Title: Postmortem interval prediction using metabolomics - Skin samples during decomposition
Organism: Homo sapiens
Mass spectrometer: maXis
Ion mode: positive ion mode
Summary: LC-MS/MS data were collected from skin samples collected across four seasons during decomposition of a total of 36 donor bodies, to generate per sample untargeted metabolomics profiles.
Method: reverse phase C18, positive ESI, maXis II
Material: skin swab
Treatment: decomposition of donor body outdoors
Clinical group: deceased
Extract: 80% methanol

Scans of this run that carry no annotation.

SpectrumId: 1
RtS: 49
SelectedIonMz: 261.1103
mz_values: [261.1081, 195.9647, 207.1293, 259.0670, 225.1362, 238.9923]
intensity_values: [100, 7, 5, 5, 5, 4]

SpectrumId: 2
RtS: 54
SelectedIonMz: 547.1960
mz_values: [337.1068, 338.1104, 233.0820, 337.0323, 338.0417, 307.1594, 339.1051, 210.9957, 234.0901, 185.0138, 261.1179, 163.0749, 335.0632, 414.2665, 315.1396, 365.0864, 310.0779, 311.0060]
intensity_values: [100, 32, 26, 8, 6, 4, 4, 4, 3, 3, 3, 3, 3, 3, 2, 2, 2, 2]

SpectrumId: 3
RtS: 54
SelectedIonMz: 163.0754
mz_values: [163.0747, 105.0353]
intensity_values: [100, 52]

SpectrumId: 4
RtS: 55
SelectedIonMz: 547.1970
mz_values: [337.1010, 338.1142, 233.0743, 337.0349, 339.1094, 245.9290, 264.8865, 309.0273, 283.0078, 311.0632, 365.1322, 207.0958, 347.1609, 419.0617, 336.0516, 342.9127, 268.9351]
intensity_values: [100, 24, 23, 9, 6, 5, 3, 3, 3, 3, 3, 3, 3, 2, 2, 2, 2]

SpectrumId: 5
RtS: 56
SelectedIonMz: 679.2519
mz_values: [365.1311, 337.1049, 366.1383, 338.1093, 339.0847, 337.0109, 244.1079, 336.9292, 367.1521, 367.1040, 637.3347, 338.9656, 427.1287, 335.1814]
intensity_values: [100, 58, 21, 9, 6, 4, 3, 3, 3, 3, 3, 2, 2, 2]

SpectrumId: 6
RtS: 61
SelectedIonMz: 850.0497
mz_values: [808.0162, 850.0593, 675.9710, 431.9429, 808.9760, 548.8818, 254.9772, 181.0188, 237.9503, 249.8975, 81.9563, 359.9251, 655.9667, 227.9224, 543.9872, 499.1521, 228.8841, 809.9749]
intensity_values: [100, 55, 38, 32, 26, 20, 19, 17, 17, 15, 15, 15, 14, 14, 13, 13, 12, 12]

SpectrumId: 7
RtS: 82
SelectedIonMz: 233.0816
mz_values: [188.0986, 217.8712]
intensity_values: [100, 42]

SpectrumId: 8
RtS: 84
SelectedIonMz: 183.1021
mz_values: [183.0985, 141.9653, 130.9651]
intensity_values: [100, 11, 9]

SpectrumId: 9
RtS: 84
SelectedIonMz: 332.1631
mz_values: [149.0629, 149.0447, 315.1197, 150.0605, 104.9970, 248.0569]
intensity_values: [100, 38, 23, 21, 20, 4]

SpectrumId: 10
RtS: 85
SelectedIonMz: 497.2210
mz_values: [337.1091, 338.1143, 337.0357, 184.1155, 333.0378, 261.1192, 267.0527, 445.0724, 120.0399, 183.0863, 339.0981, 340.1907, 342.0013, 299.3218, 426.3798, 341.0018]
intensity_values: [100, 20, 11, 11, 10, 8, 5, 5, 5, 5, 4, 3, 3, 3, 3, 2]

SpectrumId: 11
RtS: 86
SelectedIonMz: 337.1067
mz_values: [223.0400, 306.9838]
intensity_values: [100, 53]

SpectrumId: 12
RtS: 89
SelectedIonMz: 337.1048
mz_values: [337.1013, 289.3057]
intensity_values: [100, 3]
